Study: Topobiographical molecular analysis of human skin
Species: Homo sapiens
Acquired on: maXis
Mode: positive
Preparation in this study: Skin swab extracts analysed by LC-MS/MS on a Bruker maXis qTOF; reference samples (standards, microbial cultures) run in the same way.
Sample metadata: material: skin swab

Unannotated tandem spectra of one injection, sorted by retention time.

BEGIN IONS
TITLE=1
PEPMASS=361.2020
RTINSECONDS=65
230.073 3
164.079 12
163.076 100
105.033 22
END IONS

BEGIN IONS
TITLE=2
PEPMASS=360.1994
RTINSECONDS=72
328.137 5
319.672 6
315.025 5
245.073 5
213.043 6
164.078 11
163.074 100
143.066 5
133.082 5
122.935 5
118.064 5
106.036 23
105.034 39
97.059 5
END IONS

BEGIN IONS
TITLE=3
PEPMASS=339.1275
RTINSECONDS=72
337.105 100
323.255 3
309.061 3
297.137 4
270.097 4
252.853 4
211.135 3
183.097 4
163.077 5
143.047 3
121.036 3
109.060 3
END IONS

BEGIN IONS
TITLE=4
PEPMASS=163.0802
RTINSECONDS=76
158.970 6
151.066 7
150.029 6
147.027 7
145.932 6
143.002 5
139.983 6
135.045 6
124.985 7
118.042 7
107.043 6
106.040 24
105.033 100
100.036 8
END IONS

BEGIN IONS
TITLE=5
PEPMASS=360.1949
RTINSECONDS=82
340.205 4
297.019 4
287.852 4
286.060 4
276.047 4
257.095 5
197.003 4
189.116 4
183.097 5
164.080 7
163.074 100
106.037 11
105.034 40
99.097 5
END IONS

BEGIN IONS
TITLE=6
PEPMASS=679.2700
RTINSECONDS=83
586.626 5
577.029 5
367.141 5
366.138 13
365.135 100
338.108 10
337.105 63
336.778 5
334.650 6
282.009 5
233.980 5
230.963 5
219.090 5
204.084 5
END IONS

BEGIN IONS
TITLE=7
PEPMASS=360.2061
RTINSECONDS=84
333.110 5
323.223 4
283.137 4
279.098 4
272.941 4
263.094 4
245.063 5
199.172 4
181.087 7
165.090 5
164.077 11
163.074 100
156.976 5
105.033 30
END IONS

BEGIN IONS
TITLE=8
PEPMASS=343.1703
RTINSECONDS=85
319.214 5
308.072 5
246.070 4
196.016 5
183.099 18
181.080 5
173.070 5
165.031 5
164.080 19
163.075 100
127.086 5
111.090 4
106.038 6
105.034 44
END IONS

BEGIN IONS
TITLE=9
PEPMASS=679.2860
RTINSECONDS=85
570.456 5
447.029 6
367.145 6
366.137 22
365.135 100
364.196 5
355.105 6
344.156 6
337.105 62
336.114 5
272.990 5
241.098 5
199.062 6
163.077 11
END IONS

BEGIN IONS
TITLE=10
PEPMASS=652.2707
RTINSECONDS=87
621.490 6
397.985 5
371.219 5
345.145 5
345.031 5
339.105 11
338.111 20
337.245 5
337.168 5
337.104 100
298.983 5
257.940 6
225.153 5
181.084 5
END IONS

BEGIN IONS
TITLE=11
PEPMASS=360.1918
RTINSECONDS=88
306.159 5
246.063 5
241.095 6
232.072 6
231.093 6
210.047 5
185.946 6
169.022 5
167.070 5
164.078 24
163.076 100
153.986 6
106.042 6
105.033 40
END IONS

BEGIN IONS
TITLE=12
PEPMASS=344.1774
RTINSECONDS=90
300.939 5
299.192 6
295.175 5
239.151 7
237.141 5
233.032 8
186.141 6
184.107 6
183.097 6
164.079 23
163.076 100
106.036 6
105.033 69
98.973 5
END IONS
